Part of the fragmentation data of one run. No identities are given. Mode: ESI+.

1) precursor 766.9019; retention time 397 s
strong (>30%): 625.5207 626.5228
medium (5-30%): 581.5433
weak (<5%): 184.0734 341.3048 577.5190 580.5418

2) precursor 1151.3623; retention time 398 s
strong (>30%): 760.5892 782.5681 1151.3698
medium (5-30%): 184.0727 761.5862 783.5709
weak (<5%): 599.5052 723.4986 723.5191 725.5192

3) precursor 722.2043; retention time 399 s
strong (>30%): 279.1623 409.3878 581.5021 581.5436
medium (5-30%): 89.0620 133.0885 149.0212 164.0100 191.1857 205.0786 214.0736 345.3180 359.2437 359.2638 444.3974 444.4169 581.4774 679.4853 705.4639
weak (<5%): 149.0332

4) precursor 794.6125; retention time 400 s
strong (>30%): 794.6140
medium (5-30%): 184.0734 786.6027
weak (<5%): 653.5431

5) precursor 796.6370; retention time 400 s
strong (>30%): 184.0730 786.6034 787.6050 788.6072 789.6113
medium (5-30%): 185.0756 627.5347 655.5511
weak (<5%): 186.0779 579.5399 625.5276 790.6085

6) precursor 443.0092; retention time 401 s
strong (>30%): 321.2092 413.2779
medium (5-30%): 322.2072 412.7908 413.2994
weak (<5%): 412.7594

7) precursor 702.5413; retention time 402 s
strong (>30%): 702.5341
medium (5-30%): 337.2747 338.2800 339.2830 364.2631 365.2676 561.5176
weak (<5%): 121.1005 184.0705 280.2825 311.2571 312.2723 313.2722 314.2765 315.2766 340.2921 341.2983 366.2680 388.2527 389.2677 390.2649 391.2973 462.3063 540.5384 559.5002 560.5065 684.5424 684.5770

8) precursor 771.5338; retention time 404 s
strong (>30%): 630.5459
medium (5-30%): 184.0733 628.5364 629.5376
weak (<5%): 185.0770 577.5150

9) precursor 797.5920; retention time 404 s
strong (>30%): 184.0732 786.6042
medium (5-30%): 185.0756 625.5135 656.5641 749.5076 787.6066
weak (<5%): 795.0793

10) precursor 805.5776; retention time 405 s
strong (>30%): 577.5170 718.5369
medium (5-30%): 606.5551 620.5731
weak (<5%): 184.0749 747.5780 787.6218

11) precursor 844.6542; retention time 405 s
strong (>30%): 786.6024
medium (5-30%): 184.0731 844.6536
weak (<5%): 787.6023

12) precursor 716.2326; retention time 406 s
strong (>30%): 575.4994
medium (5-30%): 184.0720 356.9846 577.5096 577.5418 601.5160 609.2458 681.5677

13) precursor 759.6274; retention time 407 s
strong (>30%): 184.0734
medium (5-30%): 185.0768
weak (<5%): 124.9994 604.5420

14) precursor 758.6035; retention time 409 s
strong (>30%): 758.5964
medium (5-30%): 184.0726 603.5333
weak (<5%): 577.5139 616.5328 617.5432

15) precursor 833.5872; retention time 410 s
strong (>30%): 775.6012
medium (5-30%): 184.0723 605.5419 746.5676 774.6065
weak (<5%): 464.2531 466.2732 603.5306 604.5459 745.5599

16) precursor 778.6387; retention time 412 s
strong (>30%): 637.5628 720.5912
medium (5-30%): 184.0726 362.2754 414.3069
weak (<5%): 361.2696 363.2800 365.2662 388.2936 389.2990 413.3137 415.3126 416.2954 417.2989 418.2947 593.5684 760.5473

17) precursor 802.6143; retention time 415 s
strong (>30%): 744.5887 802.6024
medium (5-30%): 184.0731 387.2892 413.3058 661.5566
weak (<5%): 185.0759 388.2607 389.3057 390.2766 415.3231 416.2941 536.3110 603.5370

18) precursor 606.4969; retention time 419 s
strong (>30%): 285.2405 339.2857 571.4654 589.4799
medium (5-30%): 95.0895 109.1038 185.1313 201.1646 203.1799 256.2696 269.2281 287.2364 287.2477 307.2246 361.2711 529.8671 571.4839 589.5120
weak (<5%): 119.0867 123.1167 131.0845 135.1244 145.1009 161.1345 205.1991 233.1833 261.2291 307.2491

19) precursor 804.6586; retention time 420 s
strong (>30%): 746.6075
medium (5-30%): 184.0736 804.6550
weak (<5%): 605.5562

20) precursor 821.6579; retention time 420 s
strong (>30%): 763.6055
medium (5-30%): 184.0733 680.5675 762.6009
weak (<5%): 185.0764

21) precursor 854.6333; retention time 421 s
strong (>30%): 796.6218 854.6271
medium (5-30%): 184.0746 655.5643 669.5817 713.6208 753.5683 794.5957
weak (<5%): 389.3051 577.5135 656.5880 713.5937 794.4877 794.5266 795.5043 795.5857 795.6340

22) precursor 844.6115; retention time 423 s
strong (>30%): 786.6133 844.6196
medium (5-30%): 184.0744 784.5781 785.5511
weak (<5%): 659.5771 703.5872 740.5182 772.6071 784.5281

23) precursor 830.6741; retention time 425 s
strong (>30%): 772.6198 830.6705
medium (5-30%): 184.0723 534.5255
weak (<5%): 552.5313

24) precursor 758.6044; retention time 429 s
strong (>30%): 758.6008
medium (5-30%): 184.0728 617.5519
weak (<5%): 504.3377 611.5302 715.5283 756.1388

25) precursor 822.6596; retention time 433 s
strong (>30%): 822.6523
medium (5-30%): 184.0735 681.5800
weak (<5%): 682.5814 764.6061 812.6752

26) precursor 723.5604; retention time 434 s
strong (>30%): 582.5457 723.5639
medium (5-30%): 580.5400 581.5435

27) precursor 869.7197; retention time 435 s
strong (>30%): 811.6713
medium (5-30%): 184.0732 869.7225
weak (<5%): 684.6026

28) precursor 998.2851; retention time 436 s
strong (>30%): 998.2921
medium (5-30%): 281.0508 341.0194 355.0693 371.1029 429.0904 445.1200 503.1092 963.2545
weak (<5%): 223.0599 266.9943 295.1013 297.0868 369.9146 391.2815 519.1371 579.5115 579.5383 593.1403 608.5402 720.5574 741.1934 811.6622 834.6596 921.6350 940.6807 963.2287 981.6176

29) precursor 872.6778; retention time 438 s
strong (>30%): 814.6319
medium (5-30%): 184.0732
weak (<5%): 731.5950 813.5901

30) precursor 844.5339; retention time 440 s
strong (>30%): 784.5184 786.6109
medium (5-30%): 184.0726 659.6052 703.5665 741.4803 785.5473
weak (<5%): 457.1982 459.2276 502.2555 576.5835 682.6267 801.5457

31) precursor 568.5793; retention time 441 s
strong (>30%): 568.5788
medium (5-30%): 59.0626 264.2684 265.2715 266.2756 550.5500
weak (<5%): 252.2666 253.2773 283.2772 284.2859 285.2450 285.2966 286.2491 339.2839 340.2924 501.4716 520.5389 532.5333 548.5551 548.7897 550.4717 550.4913 551.5318 566.8215

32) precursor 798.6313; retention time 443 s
strong (>30%): 657.5709
medium (5-30%): 149.0234 184.0721 391.2843 655.5632 656.5646
weak (<5%): 167.0332 614.5760 739.5507

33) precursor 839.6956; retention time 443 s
strong (>30%): 184.0726 654.5564 655.5641
medium (5-30%): 185.0764 561.4896 566.3814 589.4662 653.5404 752.5668 779.6530 781.6335
weak (<5%): 361.2662 653.5807 780.5184 780.5535 780.5850 780.6376 781.5681 781.6014 821.6814 822.6858 837.9015

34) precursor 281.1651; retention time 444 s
strong (>30%): 149.0235 150.0261 151.0288
medium (5-30%): 121.0274 206.0893 207.0922 281.1653
weak (<5%): 122.0330 123.0350 205.0839

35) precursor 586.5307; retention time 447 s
strong (>30%): 314.2767 551.4950 586.5314
medium (5-30%): 286.2469 311.2598 312.2609 313.2701 315.2792 340.2940 341.2972 569.5065
weak (<5%): 285.2422 287.2484 339.2907 549.4821 550.4940

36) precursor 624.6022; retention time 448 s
strong (>30%): 624.6036
medium (5-30%): 59.0622 525.5372 548.5349 575.5527 606.5832 607.5724
weak (<5%): 59.0715 88.1108 101.0763 101.1089 264.2745 269.3008 295.2252 309.2486 313.2713 314.2839 413.2776 456.1919 506.5293 524.5502 525.5686 571.5432 575.5005 589.4948 589.5372 607.4804 607.5117

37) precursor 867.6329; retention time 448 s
strong (>30%): 589.4811
medium (5-30%): 184.0732 301.1400 780.5943
weak (<5%): 417.3391 629.6049 639.5709 682.5864 791.6445 791.6732 830.6525

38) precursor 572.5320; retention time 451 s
strong (>30%): 299.2570 313.2740 537.4860 572.5345
medium (5-30%): 425.3187
weak (<5%): 285.2412 327.2867 411.3495 500.4572 554.5153 555.3973 555.4450 555.4971 555.5261 570.7125

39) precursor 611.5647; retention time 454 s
strong (>30%): 340.2940 576.5090
medium (5-30%): 311.2588 312.2624 313.2741 314.2763 337.2753 338.2767 339.2906 594.5171

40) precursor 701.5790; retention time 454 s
strong (>30%): 701.5837
medium (5-30%): 59.0623 603.5219
weak (<5%): 600.5557 683.5734

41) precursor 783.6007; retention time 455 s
strong (>30%): 783.5941
medium (5-30%): 390.3098 391.3135 392.3060 642.5881
weak (<5%): 184.0727 296.3297 308.3134 310.3184 389.3005 389.3212 393.2936 393.3244 394.2961 395.2944 395.3129 514.3168 578.5398 640.5577 640.5865 752.5474 752.5777 753.5554 765.6033 765.6333

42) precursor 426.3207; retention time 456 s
strong (>30%): 426.3195
medium (5-30%): 162.9467 264.2673 417.3120 417.8117
weak (<5%): 57.0710 79.0608 83.0898 86.0986 93.0757 118.9209 136.9339 184.0687 222.0209 265.2705 285.6928 307.2003 385.1798 387.7755 396.7941 397.2747 404.3202 408.3332 409.4291 415.9996

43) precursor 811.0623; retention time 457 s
strong (>30%): 627.5854 751.5790 752.5816
medium (5-30%): 184.0736 626.5294 626.5820 628.5877 631.6281 648.6263 649.6364 750.5701 787.6727
weak (<5%): 604.5882 626.6053 630.6105 649.6086 652.5977 670.5753 750.6130 776.5854

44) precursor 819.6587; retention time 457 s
strong (>30%): 636.6280 760.6199 761.5891
medium (5-30%): 184.0733 604.6052 612.5995 630.6085 634.5837 640.6160 790.1101 790.6098
weak (<5%): 185.0769 792.5664

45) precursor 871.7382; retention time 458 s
strong (>30%): 813.6844
medium (5-30%): 184.0730 871.7377
weak (<5%): 814.6883

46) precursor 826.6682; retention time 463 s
strong (>30%): 826.6630
medium (5-30%): 184.0731 685.6049
weak (<5%): 683.5997 684.6017

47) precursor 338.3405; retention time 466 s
strong (>30%): 59.0630 338.3414
medium (5-30%): 60.0663 60.0833 256.2558 280.0999 303.3080 321.3129
weak (<5%): 57.0733 69.0734 83.0887 84.0796 88.1142 95.0912 111.1180 135.1217 149.0262 254.2525 255.1293 279.1594 296.2047 320.9587 321.2388

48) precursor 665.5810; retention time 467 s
strong (>30%): 609.3952 665.5864
medium (5-30%): 59.0622 440.2054 496.2725 497.2704 550.4943 550.5106 551.4997 552.3311 553.3428 592.5084 608.3890 630.5507 647.6188 648.5449
weak (<5%): 341.2911 365.3081 366.2957 377.2598 441.2091 552.3523 608.4265 630.5168 647.6616 648.5657 648.5876 663.4000

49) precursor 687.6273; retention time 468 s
strong (>30%): 149.0212 313.2682 339.2890 340.2924 391.2836 392.2883 652.5351 670.5472
medium (5-30%): 59.0625 150.0276 167.0322 205.0883 261.1602 279.1580 280.1607 296.2469 314.2505 314.2740 387.2931 388.2906 414.3067 652.5589 670.5738
weak (<5%): 295.2475 297.2530 551.5263 669.6229 685.3720

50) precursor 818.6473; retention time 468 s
strong (>30%): 184.0735 633.5811 677.6082 760.5831
medium (5-30%): 185.0752 186.0758 806.6487
weak (<5%): 407.3174 800.6596

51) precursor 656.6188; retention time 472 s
strong (>30%): 88.1125 656.6091
medium (5-30%): 281.0172 309.0450 591.3568 591.3804 591.4977 621.4247 638.5900
weak (<5%): 88.0746 265.2499 297.0066 308.0804 325.0396 339.2890 357.2899 383.2385 387.2776 467.3666 549.2834 579.3497 592.3865 620.5779 620.6130 621.5304 621.5553 638.6248 639.4205

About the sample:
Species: Mus musculus
Genotype: wild type
Material: macrophages
Method: QTOF positive mode
Treatment: palmitate + oleate
Dataset: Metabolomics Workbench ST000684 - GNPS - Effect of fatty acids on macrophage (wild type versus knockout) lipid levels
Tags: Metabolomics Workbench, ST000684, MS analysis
